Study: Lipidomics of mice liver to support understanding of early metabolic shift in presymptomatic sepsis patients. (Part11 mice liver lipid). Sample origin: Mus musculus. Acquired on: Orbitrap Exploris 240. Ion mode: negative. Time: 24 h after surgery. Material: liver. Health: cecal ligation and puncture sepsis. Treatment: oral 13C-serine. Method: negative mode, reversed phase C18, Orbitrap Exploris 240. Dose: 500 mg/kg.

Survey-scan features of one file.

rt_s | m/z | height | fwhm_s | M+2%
1261 | 402.884 | 1.3e5 | 6 | -
1261 | 1132.798 | 1.3e5 | 5 | -
1261 | 719.860 | 1.2e5 | 7 | -
1261 | 1148.771 | 1.2e5 | 6 | -
1261 | 961.793 | 1.1e5 | 3 | -
1261 | 847.811 | 1.1e5 | 8 | -
1261 | 664.828 | 1.0e5 | 7 | -
1261 | 1048.763 | 9.5e4 | 8 | -
1261 | 915.799 | 8.6e4 | 5 | -
1261 | 624.861 | 8.5e4 | 8 | -
1261 | 886.779 | 8.3e4 | 4 | -
1261 | 800.804 | 7.4e4 | 7 | -
1261 | 368.907 | 7.0e4 | 16 | -
1261 | 596.840 | 6.9e4 | 10 | -
1261 | 227.492 | 6.6e4 | 7 | -
1261 | 476.921 | 6.4e4 | 9 | -
1261 | 694.848 | 6.4e4 | 5 | -
1261 | 1112.742 | 6.0e4 | 5 | -
1261 | 944.809 | 2.9e5 | 5 | -
1261 | 400.909 | 2.7e5 | 7 | -
1261 | 1012.796 | 2.4e5 | 3 | -
1261 | 1002.772 | 2.2e5 | 6 | -
1261 | 1058.791 | 2.0e5 | 4 | -
1261 | 802.816 | 2.0e5 | 6 | -
1261 | 1064.811 | 1.9e5 | 5 | -
1261 | 900.822 | 1.6e5 | 4 | -
1261 | 1126.776 | 1.5e5 | 5 | -
1261 | 332.922 | 1.5e5 | 9 | -
1261 | 620.846 | 1.4e5 | 7 | -
1261 | 1080.781 | 1.3e5 | 6 | -
1261 | 1018.752 | 1.2e5 | 7 | -
1261 | 783.833 | 1.2e5 | 4 | -
1261 | 1216.758 | 1.2e5 | 4 | -
1261 | 832.834 | 1.1e5 | 6 | -
1261 | 868.793 | 1.1e5 | 5 | -
1261 | 1028.771 | 1.0e5 | 6 | -
1261 | 1004.767 | 8.8e4 | 5 | -
1261 | 968.809 | 8.8e4 | 4 | -
1261 | 475.886 | 8.3e4 | 39 | -
1261 | 766.850 | 8.3e4 | 4 | -
1261 | 966.797 | 7.6e4 | 4 | -
1261 | 1012.735 | 7.0e4 | 6 | -
1261 | 682.883 | 6.8e4 | 5 | -
1261 | 955.776 | 6.3e4 | 7 | -
1261 | 264.934 | 5.9e4 | 12 | -
1261 | 727.812 | 5.6e4 | 12 | -
1262 | 922.817 | 3.1e5 | 5 | -
1262 | 662.835 | 3.0e5 | 11 | -
1262 | 730.822 | 2.6e5 | 8 | -
1262 | 798.810 | 2.6e5 | 9 | -
1262 | 598.854 | 1.8e5 | 7 | -
1262 | 990.803 | 1.8e5 | 7 | -
1262 | 912.789 | 1.8e5 | 8 | -
1262 | 870.804 | 1.6e5 | 7 | -
1262 | 824.809 | 1.6e5 | 6 | -
1262 | 892.795 | 1.5e5 | 5 | 49
1262 | 844.803 | 1.4e5 | 7 | -
1262 | 1006.779 | 1.4e5 | 5 | -
1262 | 688.833 | 1.4e5 | 6 | -
1262 | 938.790 | 1.4e5 | 7 | -
1262 | 1074.765 | 1.3e5 | 3 | -
1262 | 746.800 | 1.3e5 | 7 | -
1262 | 347.003 | 1.2e5 | 5 | -
1262 | 1222.705 | 1.2e5 | 6 | -
1262 | 396.891 | 1.1e5 | 11 | -
1262 | 896.809 | 1.1e5 | 6 | -
1262 | 778.814 | 1.0e5 | 7 | -
1262 | 1116.753 | 9.7e4 | 3 | -
1262 | 936.782 | 9.6e4 | 6 | -
1262 | 600.853 | 9.1e4 | 5 | -
1262 | 872.805 | 8.6e4 | 5 | -
1262 | 552.859 | 8.6e4 | 5 | -
1262 | 856.767 | 8.3e4 | 15 | -
1262 | 863.788 | 7.9e4 | 9 | -
1262 | 462.880 | 7.7e4 | 9 | -
1262 | 736.828 | 7.3e4 | 3 | -
1262 | 227.495 | 7.0e4 | 8 | -
1262 | 1060.728 | 6.6e4 | 8 | -
1262 | 818.791 | 6.3e4 | 7 | -
1263 | 666.842 | 2.7e5 | 4 | -
1263 | 526.867 | 2.6e5 | 6 | -
1263 | 866.798 | 2.4e5 | 6 | -
1263 | 734.829 | 2.2e5 | 7 | -
1263 | 756.821 | 1.5e5 | 6 | -
1263 | 950.761 | 1.5e5 | 5 | -
1263 | 776.815 | 1.4e5 | 10 | -
1263 | 696.860 | 1.4e5 | 7 | -
1263 | 980.778 | 9.7e4 | 8 | -
1263 | 612.895 | 9.6e4 | 5 | -
1263 | 916.797 | 9.5e4 | 5 | -
1263 | 1132.729 | 7.7e4 | 4 | -
1263 | 974.766 | 7.2e4 | 5 | -
1263 | 328.904 | 6.9e4 | 13 | -
1263 | 1154.723 | 6.9e4 | 4 | -
1263 | 680.882 | 6.4e4 | 5 | -
1263 | 1070.760 | 1.7e5 | 7 | -
1263 | 848.810 | 1.4e5 | 7 | -
1263 | 628.873 | 1.3e5 | 12 | -
1263 | 996.759 | 1.2e5 | 6 | -
1263 | 944.746 | 1.0e5 | 4 | -
1263 | 764.847 | 9.7e4 | 7 | -
1263 | 406.865 | 6.7e4 | 7 | -
1263 | 260.983 | 6.2e4 | 6 | -
1263 | 642.841 | 5.6e4 | 4 | -
1264 | 322.904 | 3.1e5 | 8 | -
1264 | 594.855 | 3.0e5 | 4 | -
1264 | 458.879 | 2.4e5 | 6 | -
1264 | 928.773 | 1.9e5 | 5 | -
1264 | 724.810 | 1.8e5 | 7 | -
1264 | 814.788 | 1.6e5 | 5 | -
1264 | 882.776 | 1.4e5 | 5 | -
1264 | 1064.748 | 1.4e5 | 4 | -
1264 | 530.867 | 1.4e5 | 9 | -
1264 | 520.850 | 1.4e5 | 11 | -
1264 | 640.842 | 1.2e5 | 11 | -
1264 | 712.838 | 1.2e5 | 11 | -
1264 | 572.855 | 1.1e5 | 10 | -
1264 | 678.815 | 9.9e4 | 5 | -
1264 | 898.751 | 9.0e4 | 3 | -
1264 | 610.828 | 8.7e4 | 7 | -
1264 | 990.741 | 7.6e4 | 7 | -
1264 | 966.737 | 6.9e4 | 5 | -
1264 | 872.752 | 6.3e4 | 5 | -
1264 | 254.917 | 3.3e5 | 9 | -
1264 | 390.892 | 2.4e5 | 7 | -
1264 | 560.886 | 1.5e5 | 11 | -
1264 | 860.783 | 1.4e5 | 6 | -
1264 | 656.825 | 1.3e5 | 9 | -
1264 | 542.840 | 9.4e4 | 5 | -
1264 | 1058.728 | 6.9e4 | 10 | -
1265 | 792.797 | 1.4e5 | 8 | -
1265 | 644.851 | 1.3e5 | 17 | -
1265 | 492.898 | 1.2e5 | 21 | -
1265 | 808.772 | 7.9e4 | 6 | -
1265 | 201.941 | 7.8e4 | 14 | -
1265 | 770.803 | 6.2e4 | 9 | -
1265 | 672.798 | 6.0e4 | 8 | -
1265 | 408.934 | 5.8e4 | 9 | -
1265 | 464.836 | 5.7e4 | 5 | -
1265 | 233.931 | 5.7e4 | 3 | -
1266 | 504.868 | 1.1e5 | 14 | -
1266 | 452.862 | 9.6e4 | 16 | -
1267 | 588.837 | 1.3e5 | 10 | -
1267 | 436.883 | 7.1e4 | 8 | -
1267 | 396.849 | 6.1e4 | 7 | -
1267 | 328.861 | 5.9e4 | 6 | -
1267 | 260.873 | 9.6e4 | 8 | -
1268 | 420.841 | 1.6e5 | 11 | -
1268 | 352.854 | 1.5e5 | 5 | -
1268 | 488.828 | 8.5e4 | 9 | -
1268 | 391.888 | 7.8e4 | 5 | -
1268 | 786.781 | 7.2e4 | 9 | -
1268 | 556.815 | 6.4e4 | 4 | -
1269 | 702.815 | 8.1e4 | 9 | -
1269 | 566.842 | 8.2e4 | 15 | -
1269 | 718.793 | 7.6e4 | 11 | -
1269 | 232.922 | 6.0e4 | 14 | -
1270 | 384.874 | 1.2e5 | 17 | -
1270 | 212.911 | 8.7e4 | 11 | -
1270 | 202.940 | 8.5e4 | 122 | -
1270 | 206.943 | 5.9e4 | 12 | -
1271 | 634.829 | 6.9e4 | 11 | -
1271 | 498.853 | 6.3e4 | 21 | -
1273 | 205.988 | 9.3e4 | 7 | -
1273 | 582.820 | 8.2e4 | 17 | -
1273 | 618.787 | 6.3e4 | 12 | -
1273 | 225.897 | 3.1e5 | 13 | -
1273 | 576.863 | 1.4e5 | 28 | -
1273 | 650.808 | 8.5e4 | 14 | -
1274 | 239.949 | 3.0e5 | 6 | -
1274 | 272.959 | 1.6e5 | 28 | -
1274 | 231.917 | 1.4e5 | 7 | -
1274 | 424.911 | 1.3e5 | 25 | -
1274 | 313.968 | 6.8e4 | 6 | -
1275 | 225.798 | 9.7e4 | 8 | -
1275 | 252.927 | 9.2e4 | 7 | -
1275 | 229.921 | 2.1e5 | 6 | -
1275 | 227.894 | 1.1e5 | 7 | -
1275 | 200.859 | 1.1e5 | 3 | -
1275 | 241.946 | 1.0e5 | 7 | -
1275 | 242.898 | 7.4e4 | 9 | -
1275 | 227.796 | 6.0e4 | 10 | -
1277 | 780.764 | 6.3e4 | 4 | -
1277 | 514.833 | 1.1e5 | 32 | -
1278 | 622.857 | 8.1e4 | 22 | -
1283 | 712.777 | 6.7e4 | 30 | -
1296 | 249.978 | 2.1e5 | 3 | -
1296 | 235.926 | 1.9e5 | 3 | -
1296 | 239.949 | 1.7e5 | 4 | -
1296 | 200.859 | 1.5e5 | 6 | -
1296 | 352.854 | 8.3e4 | 3 | -
1296 | 227.796 | 7.2e4 | 3 | -
1296 | 212.911 | 7.1e4 | 3 | -
1296 | 482.811 | 6.5e4 | 5 | -
